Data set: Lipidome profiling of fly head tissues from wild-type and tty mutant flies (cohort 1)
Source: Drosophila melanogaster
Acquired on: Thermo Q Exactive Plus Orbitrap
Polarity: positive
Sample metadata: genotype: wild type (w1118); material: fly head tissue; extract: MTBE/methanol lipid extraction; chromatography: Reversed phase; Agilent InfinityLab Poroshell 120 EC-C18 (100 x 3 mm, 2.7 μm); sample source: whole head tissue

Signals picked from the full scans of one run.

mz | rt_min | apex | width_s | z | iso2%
886.785 | 15.69 | 5.7e5 | 11 | - | -
561.917 | 15.69 | 1.3e5 | 6 | - | -
535.472 | 15.69 | 8.4e4 | 6 | - | -
870.739 | 15.70 | 2.6e5 | 10 | 1 | -
866.780 | 15.70 | 1.6e5 | 9 | - | -
746.636 | 15.71 | 4.6e5 | 9 | - | -
318.191 | 15.71 | 8.2e4 | 8 | - | -
766.012 | 15.72 | 1.1e5 | 8 | - | -
787.621 | 15.72 | 1.0e5 | 4 | - | -
807.717 | 15.73 | 3.5e5 | 6 | - | -
445.278 | 15.73 | 1.6e5 | 8 | - | -
523.463 | 15.73 | 1.4e5 | 12 | - | -
832.241 | 15.73 | 1.3e5 | 15 | - | -
495.410 | 15.73 | 7.2e4 | 9 | - | -
767.366 | 15.74 | 9.4e4 | 7 | - | -
827.779 | 15.75 | 3.0e5 | 10 | - | -
364.233 | 15.75 | 2.4e5 | 8 | - | -
775.680 | 15.75 | 1.7e5 | 6 | - | -
368.264 | 15.75 | 1.6e5 | 7 | - | -
796.701 | 15.75 | 1.4e5 | 6 | - | -
464.349 | 15.75 | 1.3e5 | 22 | - | -
522.428 | 15.75 | 1.2e5 | 4 | - | -
749.666 | 15.76 | 1.9e5 | 12 | - | -
822.716 | 15.76 | 1.2e5 | 4 | - | -
793.413 | 15.76 | 1.2e5 | 8 | - | -
784.587 | 15.76 | 1.1e5 | 6 | - | -
564.989 | 15.76 | 8.2e4 | 6 | - | -
832.730 | 15.77 | 4.3e5 | 5 | - | -
892.797 | 15.77 | 3.7e5 | 11 | - | -
486.355 | 15.77 | 1.5e5 | 28 | - | -
308.279 | 15.77 | 1.3e5 | 22 | - | -
823.722 | 15.77 | 1.3e5 | 8 | - | -
685.204 | 15.77 | 1.1e5 | 16 | - | -
460.363 | 15.77 | 1.1e5 | 4 | - | -
344.157 | 15.77 | 1.0e5 | 19 | - | -
809.664 | 15.78 | 1.2e5 | 8 | - | -
759.646 | 15.78 | 1.2e5 | 12 | - | -
880.796 | 15.79 | 2.8e5 | 11 | - | -
912.802 | 15.79 | 1.5e5 | 9 | - | -
451.019 | 15.79 | 1.0e5 | 12 | - | -
893.800 | 15.80 | 2.8e5 | 7 | - | -
550.556 | 15.80 | 1.9e5 | 10 | - | -
533.885 | 15.80 | 3.6e5 | 112 | 1 | -
563.916 | 15.80 | 2.0e5 | 6 | - | -
791.998 | 15.80 | 1.2e5 | 9 | - | -
534.452 | 15.80 | 1.2e5 | 11 | - | -
521.441 | 15.80 | 1.2e5 | 2 | - | -
380.339 | 15.80 | 9.6e4 | 7 | - | -
740.523 | 15.81 | 1.9e5 | 8 | - | -
521.423 | 15.82 | 1.3e5 | 4 | - | -
366.264 | 15.82 | 1.1e5 | 4 | - | -
922.771 | 15.83 | 3.1e5 | 6 | - | -
509.457 | 15.83 | 2.1e5 | 9 | - | -
881.799 | 15.83 | 1.7e5 | 13 | - | -
450.333 | 15.83 | 1.4e5 | 31 | - | -
764.574 | 15.83 | 1.4e5 | 9 | - | -
352.306 | 15.83 | 1.2e5 | 7 | - | -
848.732 | 15.84 | 1.4e5 | 9 | - | -
926.816 | 15.84 | 1.3e5 | 3 | - | -
402.227 | 15.84 | 1.2e5 | 3 | - | -
473.440 | 15.84 | 1.2e5 | 16 | - | -
547.442 | 15.84 | 1.1e5 | 8 | - | -
650.005 | 15.84 | 1.1e5 | 7 | - | -
501.409 | 15.84 | 1.1e5 | 7 | - | -
536.166 | 15.84 | 9.6e4 | 6 | - | -
548.476 | 15.85 | 3.8e5 | 8 | - | -
894.754 | 15.85 | 3.5e5 | 11 | - | -
515.424 | 15.85 | 2.2e5 | 12 | - | -
918.812 | 15.85 | 1.3e5 | 9 | - | -
339.345 | 15.85 | 1.2e5 | 9 | - | -
549.456 | 15.85 | 1.2e5 | 5 | - | -
832.241 | 15.85 | 1.0e5 | 5 | - | -
520.445 | 15.85 | 1.0e5 | 6 | - | -
479.393 | 15.86 | 1.1e5 | 15 | - | -
318.191 | 15.86 | 8.0e4 | 5 | - | -
432.885 | 15.86 | 1.4e5 | 11 | - | -
576.507 | 15.86 | 9.5e4 | 5 | - | -
785.663 | 15.87 | 3.4e5 | 11 | 1 | -
573.488 | 15.87 | 2.7e5 | 9 | - | -
895.757 | 15.87 | 2.1e5 | 9 | - | -
923.773 | 15.87 | 1.6e5 | 10 | - | -
801.696 | 15.87 | 1.5e5 | 6 | - | -
650.717 | 15.87 | 1.0e5 | 6 | - | -
329.005 | 15.88 | 1.2e5 | 5 | - | -
507.441 | 15.88 | 1.1e5 | 10 | - | -
332.149 | 15.88 | 9.6e4 | 7 | - | -
561.917 | 15.88 | 8.4e4 | 9 | - | -
849.694 | 15.89 | 5.8e5 | 7 | 1 | 14
521.440 | 15.89 | 1.4e5 | 12 | - | -
719.543 | 15.89 | 1.3e5 | 9 | - | -
758.571 | 15.90 | 3.3e5 | 2 | - | -
812.681 | 15.90 | 2.5e5 | 7 | - | -
535.472 | 15.90 | 2.3e5 | 8 | - | -
327.008 | 15.90 | 1.3e5 | 7 | - | -
564.572 | 15.90 | 1.1e5 | 6 | - | -
732.553 | 15.90 | 9.0e4 | 5 | - | -
535.884 | 15.91 | 9.7e4 | 11 | - | -
856.738 | 15.92 | 5.4e5 | 11 | 1 | -
731.578 | 15.92 | 2.3e5 | 6 | - | -
380.339 | 15.92 | 1.2e5 | 3 | - | -
318.191 | 15.92 | 9.9e4 | 5 | - | -
307.248 | 15.92 | 8.1e4 | 6 | - | -
811.679 | 15.93 | 2.9e5 | 8 | - | -
431.262 | 15.93 | 1.3e5 | 7 | - | -
420.319 | 15.93 | 1.2e5 | 10 | - | -
507.424 | 15.93 | 1.1e5 | 4 | - | -
574.491 | 15.93 | 9.4e4 | 10 | - | -
837.693 | 15.94 | 2.2e5 | 3 | - | -
894.811 | 15.94 | 1.4e5 | 8 | 1 | -
459.424 | 15.94 | 1.0e5 | 5 | - | -
311.258 | 15.94 | 8.8e4 | 3 | - | -
835.748 | 15.95 | 5.4e5 | 7 | - | -
773.664 | 15.95 | 2.9e5 | 6 | 1 | -
954.849 | 15.95 | 2.9e5 | 10 | 1 | -
940.833 | 15.95 | 2.0e5 | 10 | 1 | -
589.948 | 15.95 | 1.2e5 | 8 | - | -
685.204 | 15.95 | 9.9e4 | 7 | - | -
524.476 | 15.96 | 2.9e5 | 8 | - | -
621.974 | 15.96 | 1.6e5 | 21 | - | -
363.228 | 15.96 | 1.3e5 | 21 | - | -
794.014 | 15.96 | 1.2e5 | 5 | - | -
445.278 | 15.96 | 9.8e4 | 8 | - | -
760.587 | 15.96 | 8.1e4 | 2 | - | -
854.807 | 15.97 | 6.0e5 | 9 | 1 | -
898.772 | 15.97 | 4.1e5 | 9 | 1 | -
863.690 | 15.97 | 2.2e5 | 12 | 1 | -
563.916 | 15.97 | 1.6e5 | 19 | - | -
815.653 | 15.97 | 1.3e5 | 4 | - | -
825.735 | 15.97 | 1.1e5 | 5 | - | -
824.733 | 15.98 | 1.2e5 | 4 | - | -
746.571 | 15.98 | 1.2e5 | 8 | - | -
550.458 | 15.98 | 7.5e4 | 6 | - | -
795.441 | 15.99 | 1.1e5 | 5 | - | -
313.274 | 15.99 | 6.0e4 | 3 | - | -
850.753 | 16.00 | 1.1e5 | 4 | - | -
893.827 | 16.01 | 4.4e5 | 3 | - | -
801.685 | 16.01 | 2.8e5 | 11 | - | -
777.697 | 16.01 | 2.1e5 | 9 | - | -
924.785 | 16.02 | 4.8e5 | 15 | 1 | -
882.725 | 16.02 | 4.5e5 | 9 | - | -
549.452 | 16.02 | 1.9e5 | 10 | - | -
551.494 | 16.02 | 1.6e5 | 12 | - | -
865.827 | 16.02 | 1.4e5 | 5 | - | -
460.363 | 16.02 | 1.3e5 | 7 | - | -
827.700 | 16.04 | 4.2e5 | 2 | - | -
882.829 | 16.05 | 2.0e5 | 11 | - | -
430.888 | 16.05 | 1.4e5 | 3 | - | -
822.493 | 16.05 | 1.3e5 | 5 | - | -
402.227 | 16.05 | 8.2e4 | 4 | - | -
745.557 | 16.05 | 1.6e5 | 6 | - | -
751.665 | 16.05 | 1.2e5 | 5 | - | -
803.713 | 16.06 | 3.0e5 | 9 | - | -
309.227 | 16.08 | 2.7e5 | 129 | - | -
740.523 | 16.08 | 1.5e5 | 8 | - | -
329.005 | 16.08 | 1.1e5 | 8 | - | -
819.999 | 16.08 | 1.0e5 | 8 | - | -
534.452 | 16.08 | 8.9e4 | 5 | - | -
821.488 | 16.09 | 1.6e5 | 9 | - | -
829.726 | 16.09 | 1.2e5 | 5 | - | -
950.799 | 16.10 | 2.1e5 | 18 | - | -
746.571 | 16.11 | 1.3e5 | 3 | - | -
578.587 | 16.12 | 1.2e5 | 5 | - | -
758.221 | 16.12 | 1.6e5 | 24 | - | -
564.989 | 16.12 | 1.4e5 | 3 | - | -
479.392 | 16.12 | 1.4e5 | 7 | - | -
847.537 | 16.12 | 1.2e5 | 5 | - | -
610.184 | 16.13 | 2.3e5 | 12 | - | -
741.527 | 16.13 | 9.0e4 | 6 | - | -
813.694 | 16.14 | 3.4e5 | 10 | 1 | -
529.440 | 16.14 | 1.5e5 | 6 | - | -
509.456 | 16.14 | 1.1e5 | 8 | - | -
447.347 | 16.14 | 1.0e5 | 6 | - | -
492.405 | 16.15 | 3.5e5 | 213 | - | -
368.264 | 16.15 | 1.8e5 | 5 | - | -
332.149 | 16.15 | 1.3e5 | 9 | - | -
717.526 | 16.15 | 1.1e5 | 8 | - | -
459.424 | 16.15 | 1.0e5 | 19 | - | -
758.570 | 16.16 | 1.7e5 | 12 | - | -
430.888 | 16.16 | 1.6e5 | 7 | - | -
473.440 | 16.16 | 1.5e5 | 15 | - | -
763.664 | 16.16 | 1.1e5 | 6 | - | -
563.503 | 16.17 | 1.8e5 | 11 | - | -
959.875 | 16.17 | 1.3e5 | 4 | - | -
832.242 | 16.17 | 8.1e4 | 6 | - | -
877.725 | 16.18 | 4.1e5 | 7 | - | -
838.768 | 16.18 | 1.9e5 | 5 | - | -
486.355 | 16.18 | 1.7e5 | 11 | - | -
901.803 | 16.18 | 3.2e5 | 10 | - | -
593.530 | 16.18 | 1.4e5 | 5 | - | -
308.279 | 16.18 | 1.1e5 | 8 | - | -
599.503 | 16.18 | 9.0e4 | 7 | - | -
760.586 | 16.18 | 8.9e4 | 9 | - | -
416.243 | 16.18 | 7.4e4 | 4 | - | -
884.771 | 16.19 | 3.9e5 | 10 | 1 | -
464.293 | 16.19 | 1.5e5 | 7 | - | -
515.424 | 16.19 | 1.3e5 | 24 | - | -
601.519 | 16.19 | 1.3e5 | 10 | - | -
432.885 | 16.19 | 1.2e5 | 10 | - | -
363.227 | 16.19 | 9.9e4 | 8 | - | -
714.652 | 16.19 | 8.2e4 | 3 | - | -
577.492 | 16.19 | 6.9e4 | 4 | - | -
839.709 | 16.20 | 3.4e5 | 8 | 1 | -
830.722 | 16.20 | 1.4e5 | 13 | - | -
420.319 | 16.20 | 1.3e5 | 9 | - | -
719.691 | 16.20 | 9.9e4 | 5 | - | -
402.227 | 16.20 | 9.2e4 | 9 | - | -
529.440 | 16.20 | 9.0e4 | 4 | - | -
500.371 | 16.21 | 2.6e5 | 254 | - | -
719.542 | 16.21 | 1.6e5 | 4 | - | -
865.726 | 16.21 | 1.5e5 | 4 | - | -
801.696 | 16.21 | 1.1e5 | 4 | - | -
729.562 | 16.21 | 1.0e5 | 6 | - | -
878.728 | 16.22 | 2.5e5 | 8 | - | -
573.488 | 16.22 | 2.5e5 | 3 | - | -
521.440 | 16.22 | 1.6e5 | 8 | - | -
382.316 | 16.22 | 1.2e5 | 6 | - | -
650.006 | 16.22 | 1.1e5 | 4 | - | -
692.764 | 16.22 | 1.1e5 | 6 | - | -
356.279 | 16.22 | 1.1e5 | 8 | - | -
370.201 | 16.22 | 8.9e4 | 10 | - | -
926.802 | 16.23 | 4.6e5 | 9 | - | -
724.645 | 16.23 | 1.2e5 | 5 | - | -
968.863 | 16.23 | 1.1e5 | 5 | 1 | -
589.948 | 16.23 | 1.0e5 | 10 | - | -
745.557 | 16.23 | 9.8e4 | 6 | - | -
828.792 | 16.24 | 3.2e5 | 9 | - | -
737.648 | 16.24 | 1.6e5 | 8 | - | -
388.342 | 16.24 | 1.3e5 | 8 | - | -
594.533 | 16.24 | 1.1e5 | 7 | - | -
823.500 | 16.24 | 1.1e5 | 7 | - | -
740.523 | 16.24 | 1.0e5 | 4 | - | -
928.809 | 16.24 | 9.6e4 | 5 | - | -
507.424 | 16.24 | 9.2e4 | 5 | - | -
306.264 | 16.24 | 6.3e4 | 4 | - | -
523.472 | 16.25 | 5.1e5 | 10 | - | -
329.005 | 16.25 | 1.1e5 | 9 | - | -
759.222 | 16.25 | 1.0e5 | 5 | - | -
764.575 | 16.25 | 9.8e4 | 3 | - | -
899.877 | 16.25 | 4.0e5 | 9 | - | -
901.883 | 16.25 | 1.0e5 | 8 | - | -
843.683 | 16.25 | 8.6e4 | 4 | - | -
913.892 | 16.26 | 4.8e5 | 8 | 1 | -
561.917 | 16.26 | 7.3e4 | 3 | - | -
799.749 | 16.27 | 4.6e5 | 8 | - | -
731.577 | 16.27 | 1.1e5 | 9 | - | -
853.767 | 16.27 | 9.7e4 | 6 | - | -
534.886 | 16.27 | 8.6e4 | 12 | - | -
551.504 | 16.28 | 2.3e5 | 11 | - | -
900.880 | 16.29 | 2.9e5 | 9 | - | -
822.003 | 16.29 | 1.4e5 | 9 | - | -
883.842 | 16.29 | 9.5e4 | 4 | - | -
927.805 | 16.30 | 2.8e5 | 10 | - | -
524.476 | 16.30 | 2.1e5 | 15 | - | -
431.262 | 16.30 | 1.4e5 | 16 | - | -
416.243 | 16.30 | 7.9e4 | 3 | - | -
849.549 | 16.30 | 7.9e4 | 5 | - | -
591.947 | 16.31 | 1.5e5 | 34 | - | -
445.278 | 16.31 | 1.3e5 | 9 | - | -
368.264 | 16.31 | 1.3e5 | 6 | - | -
564.989 | 16.31 | 1.2e5 | 10 | - | -
685.203 | 16.31 | 8.9e4 | 3 | - | -
382.316 | 16.31 | 8.1e4 | 12 | - | -
805.729 | 16.31 | 2.3e5 | 12 | - | -
853.786 | 16.31 | 2.0e5 | 11 | - | -
579.525 | 16.31 | 1.1e5 | 5 | - | -
597.937 | 16.32 | 2.5e5 | 18 | - | -
878.779 | 16.32 | 1.5e5 | 10 | - | -
944.828 | 16.32 | 9.3e4 | 4 | - | -
910.861 | 16.34 | 2.1e5 | 10 | - | -
566.913 | 16.34 | 2.0e5 | 3 | - | -
847.986 | 16.34 | 1.4e5 | 12 | - | -
399.347 | 16.34 | 7.1e4 | 6 | - | -
871.758 | 16.35 | 1.2e5 | 16 | - | -
580.603 | 16.35 | 9.8e4 | 3 | - | -
621.974 | 16.36 | 1.3e5 | 5 | - | -
549.457 | 16.36 | 1.0e5 | 5 | - | -
507.424 | 16.36 | 8.5e4 | 7 | - | -
563.916 | 16.37 | 1.6e5 | 24 | - | -
551.494 | 16.37 | 1.1e5 | 4 | - | -
537.879 | 16.37 | 4.3e5 | 340 | - | -
831.744 | 16.38 | 2.5e5 | 10 | - | -
307.248 | 16.38 | 1.3e5 | 9 | - | -
603.535 | 16.39 | 1.9e5 | 10 | - | -
529.440 | 16.39 | 1.6e5 | 5 | - | -
805.711 | 16.39 | 1.2e5 | 16 | - | -
855.731 | 16.40 | 4.0e5 | 13 | - | -
817.712 | 16.41 | 1.2e5 | 22 | - | -
832.242 | 16.41 | 1.1e5 | 11 | - | -
549.471 | 16.41 | 9.5e4 | 3 | - | -
813.764 | 16.41 | 8.6e4 | 6 | - | -
344.157 | 16.41 | 8.1e4 | 7 | - | -
629.244 | 16.41 | 7.3e4 | 8 | - | -
313.273 | 16.42 | 1.1e5 | 24 | - | -
458.421 | 16.43 | 2.6e5 | 329 | - | -
561.916 | 16.43 | 1.1e5 | 5 | - | -
843.732 | 16.43 | 7.7e4 | 9 | - | -
521.440 | 16.44 | 1.4e5 | 20 | - | -
464.349 | 16.44 | 1.3e5 | 29 | - | -
986.902 | 16.44 | 1.2e5 | 8 | - | -
745.557 | 16.44 | 1.1e5 | 8 | - | -
595.943 | 16.44 | 8.7e4 | 7 | - | -
575.460 | 16.44 | 6.4e4 | 4 | - | -
970.879 | 16.44 | 4.2e5 | 10 | - | -
416.243 | 16.44 | 1.3e5 | 4 | - | -
606.618 | 16.44 | 1.1e5 | 11 | - | -
450.277 | 16.44 | 9.1e4 | 4 | - | -
760.586 | 16.44 | 6.4e4 | 9 | - | -
878.798 | 16.45 | 4.8e5 | 7 | - | -
501.409 | 16.45 | 1.0e5 | 6 | - | -
759.573 | 16.45 | 7.4e4 | 9 | - | -
841.726 | 16.46 | 4.0e5 | 10 | - | -
866.799 | 16.46 | 1.8e5 | 2 | - | -
684.203 | 16.46 | 1.6e5 | 37 | - | -
904.796 | 16.46 | 1.2e5 | 7 | - | -
318.191 | 16.46 | 1.0e5 | 8 | - | -
764.574 | 16.46 | 9.9e4 | 26 | - | -
984.896 | 16.47 | 4.2e5 | 9 | 1 | -
601.519 | 16.47 | 1.7e5 | 10 | - | -
783.727 | 16.47 | 1.3e5 | 8 | - | -
684.614 | 16.47 | 1.3e5 | 9 | - | -
607.545 | 16.47 | 1.2e5 | 7 | - | -
869.699 | 16.47 | 1.2e5 | 8 | - | -
912.802 | 16.47 | 1.1e5 | 8 | - | -
880.722 | 16.47 | 7.3e4 | 5 | - | -
840.783 | 16.48 | 1.9e5 | 10 | - | -
610.184 | 16.48 | 1.7e5 | 16 | - | -
755.696 | 16.48 | 1.2e5 | 12 | - | -
354.285 | 16.48 | 8.0e4 | 4 | - | -
971.883 | 16.49 | 2.9e5 | 10 | - | -
563.503 | 16.49 | 2.2e5 | 6 | 1 | -
830.727 | 16.49 | 1.1e5 | 12 | - | -
432.332 | 16.49 | 8.7e4 | 12 | - | -
737.648 | 16.49 | 7.4e4 | 8 | - | -
842.728 | 16.50 | 2.5e5 | 5 | - | -
928.833 | 16.50 | 2.3e5 | 11 | 1 | -
747.723 | 16.50 | 1.7e5 | 9 | 1 | -
825.695 | 16.50 | 1.2e5 | 8 | - | -
770.715 | 16.50 | 1.1e5 | 18 | - | -
621.561 | 16.50 | 4.0e5 | 8 | 1 | -
450.333 | 16.50 | 1.5e5 | 22 | - | -
758.570 | 16.50 | 1.3e5 | 13 | - | -
428.891 | 16.50 | 9.8e4 | 13 | - | -
589.948 | 16.50 | 9.5e4 | 15 | - | -
531.890 | 16.50 | 8.9e4 | 4 | - | -
717.526 | 16.50 | 8.8e4 | 5 | - | -
746.570 | 16.50 | 6.7e4 | 8 | - | -
534.887 | 16.50 | 6.0e4 | 9 | - | -
643.542 | 16.50 | 5.5e4 | 7 | - | -
867.741 | 16.51 | 4.0e5 | 6 | 1 | 21
493.408 | 16.51 | 1.7e5 | 20 | - | -
905.757 | 16.51 | 1.4e5 | 9 | 1 | -
594.619 | 16.51 | 1.0e5 | 11 | - | -
555.890 | 16.51 | 7.5e4 | 8 | - | -
548.504 | 16.51 | 6.8e4 | 8 | - | -
662.587 | 16.52 | 2.7e5 | 7 | 1 | -
742.683 | 16.52 | 1.3e5 | 7 | - | -
913.804 | 16.52 | 1.3e5 | 3 | - | -
743.542 | 16.52 | 8.6e4 | 8 | - | -
356.279 | 16.52 | 7.8e4 | 5 | - | -
495.441 | 16.52 | 6.9e4 | 8 | - | -
780.745 | 16.52 | 6.6e4 | 7 | - | -
831.728 | 16.52 | 5.9e4 | 4 | - | -
638.587 | 16.53 | 3.7e5 | 8 | 1 | -
633.561 | 16.53 | 2.3e5 | 9 | - | -
726.661 | 16.53 | 9.9e4 | 11 | - | -
734.812 | 16.53 | 9.0e4 | 6 | - | -
416.373 | 16.53 | 6.5e4 | 3 | - | -
689.559 | 16.53 | 5.4e4 | 7 | - | -
762.661 | 16.54 | 8.4e4 | 11 | - | -
536.166 | 16.54 | 6.1e4 | 2 | - | -
806.759 | 16.55 | 1.8e5 | 9 | 1 | -
634.564 | 16.55 | 1.6e5 | 4 | - | -
896.853 | 16.55 | 1.6e5 | 7 | - | -
650.005 | 16.55 | 1.1e5 | 20 | - | -
363.304 | 16.55 | 8.1e4 | 8 | - | -
792.780 | 16.55 | 8.0e4 | 5 | - | -
799.679 | 16.55 | 7.8e4 | 8 | - | -
827.781 | 16.56 | 2.4e5 | 10 | - | -
381.343 | 16.56 | 1.9e5 | 8 | - | -
942.848 | 16.56 | 7.6e4 | 3 | - | -
784.586 | 16.56 | 7.4e4 | 8 | - | -
338.217 | 16.56 | 6.7e4 | 3 | - | -
365.236 | 16.56 | 6.4e4 | 6 | - | -
647.577 | 16.56 | 2.8e5 | 9 | 1 | -
548.468 | 16.56 | 1.5e5 | 8 | - | -
833.760 | 16.56 | 1.4e5 | 10 | - | -
450.277 | 16.56 | 9.1e4 | 2 | - | -
954.834 | 16.56 | 8.0e4 | 5 | - | -
765.578 | 16.56 | 7.8e4 | 4 | - | -
849.995 | 16.56 | 7.3e4 | 12 | - | -
521.457 | 16.56 | 6.8e4 | 6 | - | -
598.939 | 16.56 | 5.7e4 | 5 | - | -
459.424 | 16.57 | 8.8e4 | 10 | - | -
382.316 | 16.57 | 6.3e4 | 24 | - | -
472.436 | 16.58 | 4.3e5 | 52 | - | -
551.504 | 16.58 | 3.4e5 | 9 | 1 | -
611.184 | 16.58 | 7.1e4 | 10 | - | -
361.184 | 16.58 | 5.4e4 | 4 | - | -
871.714 | 16.59 | 9.5e4 | 12 | - | -
520.436 | 16.60 | 3.0e5 | 116 | - | -
